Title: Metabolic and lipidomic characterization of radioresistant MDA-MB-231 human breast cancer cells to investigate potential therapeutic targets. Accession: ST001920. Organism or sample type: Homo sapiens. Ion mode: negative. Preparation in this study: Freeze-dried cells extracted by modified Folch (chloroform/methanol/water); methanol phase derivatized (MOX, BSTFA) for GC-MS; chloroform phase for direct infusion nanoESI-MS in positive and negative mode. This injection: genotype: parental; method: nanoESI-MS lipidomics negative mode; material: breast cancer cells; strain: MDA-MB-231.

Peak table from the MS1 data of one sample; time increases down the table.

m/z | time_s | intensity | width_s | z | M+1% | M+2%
721.6 | 78 | 2.2e3 | 6 | - | - | -
539.7 | 78 | 2.2e3 | 1 | - | - | -
606.9 | 78 | 5.7e3 | 12 | - | - | -
556.6 | 78 | 3.2e3 | 3 | - | - | -
623.2 | 78 | 2.8e3 | 10 | - | - | -
790.4 | 78 | 4.2e3 | 6 | - | - | -
550.1 | 78 | 4.1e3 | 5 | - | - | -
783.8 | 78 | 2.8e3 | 2 | - | - | -
619.0 | 78 | 2.2e3 | 9 | - | - | -
596.3 | 78 | 5.6e3 | 8 | - | - | -
556.3 | 78 | 3.2e3 | 1 | - | - | -
750.7 | 78 | 2.8e3 | 8 | - | - | -
722.6 | 78 | 2.7e3 | 4 | - | - | -
1039.6 | 78 | 2.5e3 | 7 | - | - | -
911.6 | 78 | 2.2e3 | 7 | - | - | -
595.1 | 79 | 5.0e3 | 4 | - | - | -
612.9 | 79 | 3.8e3 | 6 | - | - | -
552.2 | 79 | 3.4e3 | 4 | - | - | -
631.0 | 79 | 3.0e3 | 5 | - | - | -
638.0 | 79 | 2.4e3 | 5 | - | - | -
596.5 | 79 | 4.9e3 | 2 | - | - | -
761.5 | 79 | 4.8e3 | 3 | - | - | -
836.7 | 79 | 4.6e3 | 3 | - | - | -
595.7 | 79 | 4.1e3 | 1 | - | - | -
790.0 | 79 | 3.6e3 | 2 | - | - | -
633.9 | 79 | 2.2e3 | 2 | - | - | -
589.1 | 79 | 3.6e3 | 2 | - | - | -
888.8 | 79 | 3.4e3 | 2 | - | - | -
540.4 | 79 | 3.1e3 | 2 | - | - | -
831.6 | 79 | 2.8e3 | 10 | - | - | -
582.4 | 79 | 5.7e3 | 12 | - | - | -
834.7 | 79 | 3.2e3 | 1 | - | - | -
1064.6 | 79 | 2.7e3 | 2 | - | - | -
1088.3 | 79 | 2.2e3 | 11 | 1 | 92 | -
766.7 | 79 | 2.1e3 | 1 | - | - | -
1066.2 | 79 | 3.3e3 | 10 | - | - | -
1066.1 | 79 | 2.8e3 | 11 | - | - | -
804.6 | 79 | 2.4e3 | 10 | - | - | -
804.5 | 79 | 2.3e3 | 10 | - | - | -
759.2 | 79 | 4.6e3 | 7 | - | - | -
582.1 | 79 | 4.2e3 | 4 | - | - | -
758.9 | 79 | 3.7e3 | 8 | - | - | -
639.2 | 79 | 2.6e3 | 2 | - | - | -
838.4 | 79 | 2.3e3 | 7 | - | - | -
576.5 | 79 | 2.3e3 | 1 | - | - | -
1041.6 | 79 | 2.9e3 | 4 | - | - | -
883.5 | 79 | 2.9e3 | 5 | 1 | 51 | -
1091.3 | 79 | 2.4e3 | 2 | - | - | -
778.5 | 79 | 2.2e3 | 9 | - | - | -
792.3 | 79 | 2.1e3 | 5 | - | - | -
535.8 | 79 | 5.8e3 | 2 | - | - | -
568.2 | 79 | 5.3e3 | 5 | - | - | -
578.1 | 79 | 5.0e3 | 8 | - | - | -
789.0 | 79 | 4.1e3 | 3 | - | - | -
719.6 | 79 | 4.0e3 | 2 | 1 | 44 | -
757.6 | 79 | 3.3e3 | 1 | - | - | -
810.0 | 79 | 3.3e3 | 5 | - | - | -
632.8 | 79 | 3.0e3 | 3 | - | - | -
591.7 | 79 | 2.7e3 | 1 | - | - | -
775.8 | 79 | 2.5e3 | 1 | - | - | -
776.8 | 79 | 2.3e3 | 2 | - | - | -
745.5 | 79 | 2.1e3 | 3 | - | - | -
789.5 | 80 | 5.5e3 | 4 | - | - | -
559.5 | 80 | 4.6e3 | 1 | - | - | -
783.8 | 80 | 3.9e3 | 3 | - | - | -
597.3 | 80 | 3.7e3 | 8 | - | - | -
773.5 | 80 | 3.0e3 | 3 | - | - | -
620.1 | 80 | 2.2e3 | 3 | - | - | -
1015.5 | 80 | 2.2e3 | 4 | - | - | -
612.4 | 80 | 5.0e3 | 25 | - | - | -
592.2 | 80 | 4.2e3 | 10 | - | - | -
758.4 | 80 | 3.7e3 | 11 | - | - | -
805.4 | 80 | 3.4e3 | 4 | - | - | -
613.8 | 80 | 3.0e3 | 3 | - | - | -
552.0 | 80 | 3.0e3 | 7 | - | - | -
810.7 | 80 | 3.0e3 | 6 | - | - | -
864.9 | 80 | 2.9e3 | 1 | - | - | -
1041.7 | 80 | 2.8e3 | 12 | - | - | -
819.4 | 80 | 2.8e3 | 3 | 1 | 71 | -
598.0 | 80 | 2.5e3 | 6 | - | - | -
886.8 | 80 | 3.6e3 | 1 | - | - | -
806.4 | 80 | 2.8e3 | 5 | - | - | -
889.6 | 80 | 3.1e3 | 6 | - | - | -
597.0 | 80 | 2.8e3 | 3 | - | - | -
639.9 | 80 | 2.7e3 | 9 | - | - | -
749.6 | 80 | 2.4e3 | 5 | - | - | -
587.5 | 80 | 5.7e3 | 2 | - | - | -
538.3 | 80 | 5.2e3 | 2 | - | - | -
816.6 | 80 | 2.6e3 | 10 | - | - | -
637.2 | 80 | 2.3e3 | 6 | - | - | -
764.6 | 80 | 2.2e3 | 3 | - | - | -
860.9 | 80 | 2.2e3 | 1 | - | - | -
615.0 | 80 | 2.8e3 | 8 | - | - | -
595.6 | 80 | 2.8e3 | 1 | - | - | -
719.7 | 80 | 2.6e3 | 2 | - | - | -
835.5 | 80 | 5.1e3 | 6 | - | - | -
618.1 | 80 | 3.0e3 | 14 | - | - | -
626.1 | 80 | 2.3e3 | 6 | - | - | -
538.7 | 80 | 4.3e3 | 5 | - | - | -
1039.2 | 80 | 3.2e3 | 4 | - | - | -
580.3 | 80 | 3.2e3 | 8 | - | - | -
776.4 | 80 | 3.0e3 | 3 | - | - | -
1064.0 | 80 | 2.5e3 | 9 | - | - | -
616.0 | 81 | 5.1e3 | 7 | 1 | 55 | -
589.1 | 81 | 3.5e3 | 5 | - | - | -
533.1 | 81 | 3.4e3 | 5 | - | - | -
556.3 | 81 | 3.3e3 | 3 | - | - | -
576.1 | 81 | 3.1e3 | 16 | - | - | -
862.6 | 81 | 2.8e3 | 8 | - | - | -
844.5 | 81 | 2.5e3 | 1 | - | - | -
745.6 | 81 | 2.2e3 | 6 | - | - | -
509.4 | 81 | 5.5e3 | 1 | - | - | -
748.6 | 81 | 5.3e3 | 5 | - | - | -
750.6 | 81 | 2.6e3 | 3 | - | - | -
640.9 | 81 | 2.3e3 | 10 | - | - | -
775.8 | 81 | 2.2e3 | 1 | - | - | -
635.1 | 81 | 2.2e3 | 5 | - | - | -
610.1 | 81 | 5.5e3 | 7 | - | - | -
550.2 | 81 | 3.3e3 | 2 | - | - | -
617.0 | 81 | 3.2e3 | 11 | - | - | -
836.8 | 81 | 3.0e3 | 2 | - | - | -
590.6 | 81 | 2.5e3 | 2 | - | - | -
1067.4 | 81 | 2.5e3 | 4 | - | - | -
732.4 | 81 | 2.4e3 | 9 | - | - | -
560.5 | 81 | 5.4e3 | 2 | - | - | -
593.4 | 81 | 4.3e3 | 7 | - | - | -
748.2 | 81 | 3.0e3 | 1 | - | - | -
1087.6 | 81 | 2.2e3 | 5 | 1 | 70 | -
777.6 | 81 | 2.2e3 | 5 | - | - | -
863.6 | 81 | 5.5e3 | 5 | 1 | 51 | -
612.9 | 81 | 4.4e3 | 3 | - | - | -
595.4 | 81 | 4.0e3 | 2 | - | - | -
758.3 | 81 | 3.9e3 | 4 | - | - | -
819.4 | 81 | 3.7e3 | 3 | - | - | -
510.4 | 81 | 2.9e3 | 4 | - | - | -
1063.9 | 81 | 2.3e3 | 9 | - | - | -
580.1 | 81 | 3.4e3 | 6 | - | - | -
775.5 | 81 | 3.1e3 | 4 | - | - | -
592.6 | 81 | 3.0e3 | 2 | - | - | -
836.1 | 81 | 3.0e3 | 4 | - | - | -
600.1 | 81 | 2.9e3 | 8 | 1 | 57 | -
837.6 | 81 | 2.5e3 | 5 | - | - | -
838.6 | 81 | 2.2e3 | 3 | 1 | 52 | -
1069.1 | 81 | 2.1e3 | 4 | - | - | -
610.9 | 81 | 5.9e3 | 11 | - | - | -
609.6 | 81 | 4.1e3 | 2 | - | - | -
587.9 | 81 | 4.1e3 | 3 | - | - | -
762.3 | 81 | 2.8e3 | 10 | - | - | -
512.3 | 81 | 2.5e3 | 6 | - | - | -
790.6 | 82 | 4.2e3 | 2 | - | - | -
807.1 | 82 | 3.9e3 | 3 | - | - | -
832.7 | 82 | 3.8e3 | 2 | - | - | -
805.5 | 82 | 3.6e3 | 7 | - | - | -
549.2 | 82 | 3.2e3 | 10 | - | - | -
556.5 | 82 | 2.9e3 | 4 | - | - | -
512.1 | 82 | 2.9e3 | 12 | - | - | -
1062.5 | 82 | 2.2e3 | 9 | - | - | -
774.5 | 82 | 3.4e3 | 5 | - | - | -
747.2 | 82 | 3.1e3 | 1 | - | - | -
820.4 | 82 | 2.7e3 | 4 | - | - | -
792.6 | 82 | 2.4e3 | 8 | - | - | -
761.6 | 82 | 4.9e3 | 3 | - | - | -
540.1 | 82 | 3.3e3 | 5 | - | - | -
832.5 | 82 | 2.8e3 | 4 | - | - | -
600.2 | 82 | 2.1e3 | 1 | - | - | -
578.5 | 82 | 3.6e3 | 2 | - | - | -
618.1 | 82 | 3.2e3 | 4 | - | - | -
617.4 | 82 | 2.9e3 | 6 | - | - | -
623.9 | 82 | 2.6e3 | 6 | - | - | -
1064.6 | 82 | 2.4e3 | 4 | - | - | -
751.6 | 82 | 2.1e3 | 2 | - | - | -
551.2 | 82 | 3.2e3 | 7 | - | - | -
632.2 | 82 | 2.9e3 | 5 | - | - | -
507.1 | 82 | 2.7e3 | 8 | - | - | -
1066.6 | 82 | 2.6e3 | 6 | - | - | -
804.7 | 82 | 2.3e3 | 1 | - | - | -
590.3 | 82 | 3.7e3 | 18 | - | - | -
832.4 | 82 | 2.7e3 | 11 | - | - | -
844.4 | 82 | 2.3e3 | 8 | - | - | -
622.2 | 82 | 2.3e3 | 7 | - | - | -
761.2 | 82 | 5.7e3 | 7 | - | - | -
582.6 | 82 | 5.5e3 | 4 | - | - | -
537.9 | 82 | 4.4e3 | 1 | - | - | -
508.4 | 82 | 3.4e3 | 1 | - | - | -
819.5 | 82 | 3.1e3 | 1 | - | - | -
616.4 | 82 | 4.8e3 | 2 | - | - | -
834.5 | 82 | 3.2e3 | 6 | - | - | -
750.6 | 82 | 2.9e3 | 3 | - | - | -
789.2 | 83 | 5.4e3 | 4 | - | - | -
808.9 | 83 | 4.1e3 | 2 | - | - | -
534.1 | 83 | 4.0e3 | 7 | - | - | -
569.3 | 83 | 3.3e3 | 5 | - | - | -
757.6 | 83 | 2.7e3 | 2 | - | - | -
642.1 | 83 | 2.5e3 | 9 | - | - | -
818.5 | 83 | 4.3e3 | 9 | - | - | -
567.5 | 83 | 4.0e3 | 5 | - | - | -
510.2 | 83 | 3.6e3 | 14 | - | - | -
580.2 | 83 | 3.5e3 | 13 | - | - | -
834.6 | 83 | 3.0e3 | 5 | - | - | -
1014.7 | 83 | 2.8e3 | 2 | - | - | -
